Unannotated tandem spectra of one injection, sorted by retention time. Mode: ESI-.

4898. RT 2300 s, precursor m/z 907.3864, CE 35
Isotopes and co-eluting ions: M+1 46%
370.4366  37
493.7472  15
496.5150  15
504.0947  23
645.9529  12
732.3917  66
739.4220  9
765.5290  27
791.7278  12
809.6021  9
827.5026  16
854.1918  100
862.5831  12
863.5074  41
864.7834  12
872.0475  28
875.5563  6
876.5126  17
888.5378  7
889.6089  25
890.7512  37

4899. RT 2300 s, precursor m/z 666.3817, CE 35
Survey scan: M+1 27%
413.3409  3
414.3860  2
457.4523  2
606.5547  4
622.4244  4
623.5558  35
624.4886  100

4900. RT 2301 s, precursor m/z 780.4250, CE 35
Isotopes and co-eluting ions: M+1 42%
437.4883  2
590.4658  6
591.3788  2
718.4700  6
719.4915  5
736.4545  100
737.4460  71
763.4785  3

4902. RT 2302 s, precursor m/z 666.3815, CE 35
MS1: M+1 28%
412.2968  5
456.3087  4
604.4533  7
605.4642  3
622.4771  100
623.4412  49
648.3467  2

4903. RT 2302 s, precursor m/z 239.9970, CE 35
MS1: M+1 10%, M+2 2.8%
159.9704  100

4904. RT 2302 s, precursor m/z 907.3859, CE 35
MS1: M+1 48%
488.4088  8
490.7114  33
612.7387  16
646.5146  14
697.5098  9
732.5606  14
752.1475  11
775.1140  14
789.4739  7
792.4947  7
794.9370  23
819.2526  10
858.4652  31
862.4380  57
863.7705  42
865.4869  23
871.3658  100
884.5283  14
886.1646  8
888.4890  53
889.3336  22
891.4805  13

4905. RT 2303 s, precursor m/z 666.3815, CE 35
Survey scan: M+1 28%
413.2952  3
606.5696  5
622.5401  4
623.4940  32
624.4544  100

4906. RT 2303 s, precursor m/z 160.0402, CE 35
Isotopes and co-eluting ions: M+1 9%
132.1241  100

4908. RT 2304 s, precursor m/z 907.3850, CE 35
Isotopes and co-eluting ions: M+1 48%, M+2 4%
289.9030  18
501.4503  36
684.7729  17
701.6178  31
705.7852  32
712.7480  25
732.5646  90
738.6965  35
757.1143  34
761.5665  58
765.5490  100
777.8137  18
798.0405  15
819.8640  12
821.7883  10
862.7734  39
863.6210  96
870.3559  27
872.1285  11
884.6453  76
888.6317  22
889.8027  43

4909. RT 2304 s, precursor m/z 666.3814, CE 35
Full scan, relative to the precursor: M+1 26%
412.2906  3
413.2477  3
414.4238  3
606.4320  4
622.5767  5
623.5023  40
624.4334  100
650.5092  2

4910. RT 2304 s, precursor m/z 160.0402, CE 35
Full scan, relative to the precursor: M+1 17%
116.1752  100
141.6527  61

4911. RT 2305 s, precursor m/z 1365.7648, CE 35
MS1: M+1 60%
608.4590  15
908.5354  13
926.5854  8
1191.6565  4
1209.6166  4
1305.5745  3
1329.5474  3
1347.6161  100

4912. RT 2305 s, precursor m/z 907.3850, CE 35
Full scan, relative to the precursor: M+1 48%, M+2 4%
472.4412  8
573.7067  14
578.6523  5
590.2029  11
608.3917  9
623.5432  6
628.2864  23
630.3828  13
653.3566  11
658.4783  12
684.5590  57
720.6569  6
733.4684  5
777.3330  10
792.7043  22
810.3881  13
864.9426  16
866.1002  10
866.8521  12
882.2415  11
890.4695  100
891.8975  18

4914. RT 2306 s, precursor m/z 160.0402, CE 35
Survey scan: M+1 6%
115.8466  84
127.9394  100
130.8831  44
131.8458  51

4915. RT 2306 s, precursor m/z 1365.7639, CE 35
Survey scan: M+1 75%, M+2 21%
511.4827  3
608.4742  13
908.5367  13
926.5126  7
1191.5430  5
1209.6930  5
1323.6628  2
1329.7837  2
1330.7083  2
1347.6924  100

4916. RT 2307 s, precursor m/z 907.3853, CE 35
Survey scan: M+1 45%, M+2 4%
358.3878  30
472.4911  46
488.8624  38
494.3585  25
548.6397  23
589.9974  23
609.4568  93
684.6309  37
685.8676  65
695.5306  42
734.6887  63
765.0859  32
777.7775  37
820.7029  33
856.6622  43
863.8027  44
864.7587  75
865.7863  55
877.2391  33
878.4177  37
890.6154  100
891.8533  87

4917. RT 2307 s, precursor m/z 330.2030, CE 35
126.8997  5
127.9362  7
130.0705  19
181.0171  4
199.0335  100
241.0469  4
256.2612  4
286.2233  3
300.2221  27
312.2315  8

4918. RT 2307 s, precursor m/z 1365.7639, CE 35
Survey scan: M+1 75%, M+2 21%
608.4396  16
609.4163  5
770.3786  2
908.4679  18
909.6741  3
926.6221  9
927.6581  4
1192.6039  6
1205.9719  2
1209.6927  4
1210.7610  4
1305.6804  2
1329.5105  3
1330.6323  8
1347.6533  100
1348.6858  89

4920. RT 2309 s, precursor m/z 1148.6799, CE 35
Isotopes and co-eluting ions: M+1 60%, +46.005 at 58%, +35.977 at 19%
357.3007  3
375.3441  14
453.4423  3
531.2393  3
548.4202  2
697.5247  3
715.5977  43
766.4894  12
791.4013  18
808.5525  88
869.4540  3
871.5261  3
921.5022  3
973.5496  3
975.5869  4
1042.8801  3
1106.6791  100
1131.6277  84

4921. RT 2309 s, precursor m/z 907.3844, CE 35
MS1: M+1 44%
276.2120  19
325.3134  19
336.8930  13
356.9072  15
472.3866  47
488.7086  23
535.2482  25
684.3766  66
685.3987  22
695.3906  24
733.3557  45
734.3959  13
763.8721  15
863.5916  27
864.5549  14
865.7368  94
866.7488  59
872.3121  14
889.5414  30
890.5424  100
891.5350  58
893.1172  26

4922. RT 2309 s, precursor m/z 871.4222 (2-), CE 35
261.2393  8
486.8907  4
551.9821  8
586.3681  6
608.9238  26
609.6004  4
615.8893  5
676.9863  5
730.0858  100
739.2366  5
770.1609  4
794.1379  6
849.7515  4
1087.5000  6
1112.6499  4
1156.6477  4
1218.6168  5
1308.7875  11
1352.6769  36
1353.7469  16
1460.6025  8
1481.4830  4

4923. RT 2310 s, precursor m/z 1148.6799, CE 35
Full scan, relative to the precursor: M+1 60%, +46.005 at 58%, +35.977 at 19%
375.2373  17
453.4332  5
531.4675  4
548.5146  5
697.5523  3
715.5640  49
716.5745  16
766.4876  11
767.4044  5
791.4707  15
792.4902  9
808.5242  89
809.6028  41
812.6515  4
869.6874  3
921.5314  5
922.6528  3
975.6731  4
1106.6743  100
1107.7847  70
1131.6854  73
1132.6871  54

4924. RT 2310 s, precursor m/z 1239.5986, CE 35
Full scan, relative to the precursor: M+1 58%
1106.5803  5
1109.6699  2
1186.5767  6
1195.4663  3
1203.5361  15
1204.5460  16
1221.6145  100

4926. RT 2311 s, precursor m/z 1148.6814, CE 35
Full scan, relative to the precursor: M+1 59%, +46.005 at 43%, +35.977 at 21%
375.3786  12
453.3798  2
531.4128  4
548.3965  4
715.4530  36
764.6344  2
766.5490  13
791.5574  15
808.4569  88
869.6042  2
921.5792  5
973.6614  2
975.6151  6
1017.8228  3
1106.6621  100
1131.6193  87

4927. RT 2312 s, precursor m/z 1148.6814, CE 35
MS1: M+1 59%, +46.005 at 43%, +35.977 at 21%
357.2812  3
375.2703  14
453.4087  4
531.5151  4
697.5643  3
715.5200  56
716.5411  17
766.5626  9
767.5359  5
791.5137  14
792.4776  5
808.5319  96
809.6540  40
911.6282  3
921.6218  5
973.6024  4
975.6222  4
1018.6647  3
1106.6653  100
1107.7303  66
1131.6500  74
1132.7109  55

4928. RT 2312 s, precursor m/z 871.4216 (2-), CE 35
261.2095  15
486.8708  6
552.1749  10
586.4868  12
609.0788  35
729.9710  100
730.5964  56
738.9456  7
794.3533  14
849.6204  9
852.3577  7
1104.5409  8
1156.5972  7
1218.6372  16
1219.6528  7
1308.6342  11
1352.6536  49
1353.6887  32
1369.8208  7
1460.8029  18
1481.8295  12
1482.7693  8

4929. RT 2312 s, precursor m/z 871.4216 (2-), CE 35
261.1481  9
486.9024  9
551.8798  7
552.5856  5
586.3942  7
609.1417  43
615.9711  9
684.8657  6
729.9421  100
730.7040  67
739.2418  9
794.1826  12
862.5346  8
1218.6121  10
1219.7633  6
1308.7288  9
1352.6007  35
1353.6185  28
1354.6901  5
1460.6732  10
1461.6768  9
1481.6328  7

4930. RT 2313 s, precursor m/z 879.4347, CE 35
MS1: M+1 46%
719.4072  16
847.4173  100

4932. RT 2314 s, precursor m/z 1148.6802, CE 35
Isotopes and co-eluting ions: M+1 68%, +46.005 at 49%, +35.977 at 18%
375.3351  12
531.4286  3
548.4537  4
697.5019  3
715.6078  38
766.6208  14
791.6277  14
808.5063  88
869.6338  3
911.6608  3
921.6993  5
973.6715  2
975.6310  2
1017.5886  2
1042.7445  3
1106.6471  100
1131.7347  77

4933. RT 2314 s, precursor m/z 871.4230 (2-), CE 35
261.1758  7
486.9603  8
552.1862  11
586.4536  7
609.1024  38
615.9929  5
730.1469  100
731.0389  15
794.2859  11
849.6357  5
862.6069  5
1112.6760  5
1218.6138  7
1308.6161  6
1309.8417  6
1352.6317  27
1353.7584  19
1354.5862  5
1460.5179  13
1461.6683  8
1481.6202  7
1482.7638  6

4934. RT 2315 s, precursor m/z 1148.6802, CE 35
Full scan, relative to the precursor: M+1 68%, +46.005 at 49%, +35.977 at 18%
357.1912  3
375.2436  17
453.2148  3
472.3414  2
548.4052  3
697.4723  3
715.5027  44
716.6027  16
766.5636  14
767.5920  5
791.4617  16
792.4353  6
808.4752  99
809.5886  41
869.6143  3
921.6259  4
975.7037  4
1017.5786  4
1106.6506  100
1107.7629  72
1131.6897  82
1132.6240  54

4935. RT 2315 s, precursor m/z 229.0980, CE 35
92.0106  19
99.9313  7
115.9286  56
130.1064  6
142.0934  15
143.0765  2
183.0872  54
185.0510  100

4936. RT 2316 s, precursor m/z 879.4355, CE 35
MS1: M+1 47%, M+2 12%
719.3848  18
847.4046  100

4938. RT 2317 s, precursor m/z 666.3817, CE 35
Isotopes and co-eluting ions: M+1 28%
412.3668  5
456.3924  2
604.4191  5
622.4344  100

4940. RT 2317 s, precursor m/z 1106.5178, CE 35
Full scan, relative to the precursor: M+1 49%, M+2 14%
846.4950  3
858.5327  3
902.4280  3
954.6550  9
980.4775  5
994.3888  8
996.6145  4
998.5140  44
1000.6289  5
1001.4243  5
1014.4738  22
1018.4819  13
1024.4441  11
1026.5806  5
1040.5459  3
1042.6094  100
1044.5156  25
1058.4399  46
1061.8585  9
1062.4863  93
1070.5076  3
1088.4252  36

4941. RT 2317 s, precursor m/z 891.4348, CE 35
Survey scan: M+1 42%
719.4382  100
737.3952  13
803.5158  2
846.4417  12
847.4985  9
873.3094  33

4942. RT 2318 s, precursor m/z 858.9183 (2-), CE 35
837.0353  100

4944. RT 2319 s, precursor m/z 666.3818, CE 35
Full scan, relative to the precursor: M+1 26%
412.3567  5
456.3115  3
604.4263  5
622.4178  100

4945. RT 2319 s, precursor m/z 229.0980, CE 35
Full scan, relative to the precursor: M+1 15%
91.9850  20
99.9130  6
115.9188  57
130.1405  3
142.0549  15
183.1351  50
185.0411  100

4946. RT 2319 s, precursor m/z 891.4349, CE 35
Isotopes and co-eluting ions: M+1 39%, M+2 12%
719.4211  100
737.4196  14
846.4797  10
847.4919  9
873.3436  34

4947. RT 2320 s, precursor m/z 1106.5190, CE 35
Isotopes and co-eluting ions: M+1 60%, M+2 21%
858.4851  3
950.6610  4
954.5446  10
980.5168  5
994.5369  8
996.5051  3
998.4551  44
1000.5406  5
1001.4495  3
1008.3232  3
1014.5498  19
1018.5764  9
1024.5405  8
1040.4465  6
1042.4874  90
1044.5715  22
1052.5310  3
1058.4133  45
1062.4581  100
1070.5325  3
1088.5728  33
1091.4683  2

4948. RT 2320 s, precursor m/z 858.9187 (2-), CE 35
836.9864  100

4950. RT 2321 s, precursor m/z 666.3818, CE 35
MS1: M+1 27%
412.3355  5
456.3179  3
604.4487  5
622.4390  100

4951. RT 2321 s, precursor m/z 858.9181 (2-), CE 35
836.9810  100

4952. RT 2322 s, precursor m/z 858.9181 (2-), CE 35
837.1575  100

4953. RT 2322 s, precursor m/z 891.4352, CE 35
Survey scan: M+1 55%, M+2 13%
639.4606  2
719.4164  100
737.4004  14
802.3657  3
846.4609  8
847.5013  7
873.4057  32

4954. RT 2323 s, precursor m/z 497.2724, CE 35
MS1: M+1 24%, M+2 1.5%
223.1352  2
229.1201  2
240.1361  3
267.1714  2
284.2047  30
366.2813  8
383.4154  11
463.2836  29
480.3228  100

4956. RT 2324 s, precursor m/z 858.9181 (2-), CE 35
837.2023  100

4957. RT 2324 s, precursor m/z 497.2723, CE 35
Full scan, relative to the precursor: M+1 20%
223.1330  2
240.1755  3
267.1734  2
284.2776  32
349.3054  2
366.1930  9
383.2704  13
463.3291  33
479.3554  4
480.3470  100

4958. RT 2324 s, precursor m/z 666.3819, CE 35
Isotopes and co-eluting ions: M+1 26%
412.3586  6
456.3565  4
604.4499  5
605.5308  2
622.4362  100
623.4636  42
648.3703  2

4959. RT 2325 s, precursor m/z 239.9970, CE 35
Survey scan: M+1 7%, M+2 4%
159.9357  100

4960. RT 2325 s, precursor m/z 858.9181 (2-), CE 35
837.3314  100

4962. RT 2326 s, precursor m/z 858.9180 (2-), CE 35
837.2086  100

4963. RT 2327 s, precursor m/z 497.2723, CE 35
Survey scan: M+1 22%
223.0981  3
240.2153  3
267.0115  2
284.2870  27
366.2697  8
383.4094  11
463.2989  29
480.2939  100

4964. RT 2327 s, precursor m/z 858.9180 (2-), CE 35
837.3503  100

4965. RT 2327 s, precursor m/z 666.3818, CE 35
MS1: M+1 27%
412.3943  6
456.2847  4
604.4592  4
622.4533  100
623.4352  38

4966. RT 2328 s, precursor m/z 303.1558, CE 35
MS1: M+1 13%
173.0630  3
202.0982  7
241.1947  5
259.1145  100

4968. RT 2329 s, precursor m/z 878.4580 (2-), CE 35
479.3701  5
496.4294  9
582.5552  6
586.4191  5
624.4224  59
625.4516  13
642.4728  13
659.4207  13
722.4044  5
800.7006  31
848.1965  7
848.9936  7
857.7722  48
860.3552  8
861.2939  22
1017.5911  23
1018.5962  7
1079.5820  29
1080.6934  9
1114.6250  100
1115.6218  31
1260.5917  11

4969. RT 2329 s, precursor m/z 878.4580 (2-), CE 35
479.2669  8
496.3443  14
624.4255  78
625.4838  18
642.4439  15
659.3915  20
660.5614  7
791.7993  7
800.6934  39
848.8273  16
857.7666  56
858.5966  7
861.2496  34
1017.5667  24
1018.6061  8
1079.5991  36
1080.6812  15
1097.6741  7
1114.6090  100
1115.5873  47
1116.5132  7
1260.5837  9

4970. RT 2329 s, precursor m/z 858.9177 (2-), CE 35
837.0208  94
837.6310  100

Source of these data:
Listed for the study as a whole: food metagenome, blank sample
MS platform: LTQ-FT (Thermo Fisher Scientific)
Run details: organism: food metagenome; food: Cheese (Parmesan)
Project: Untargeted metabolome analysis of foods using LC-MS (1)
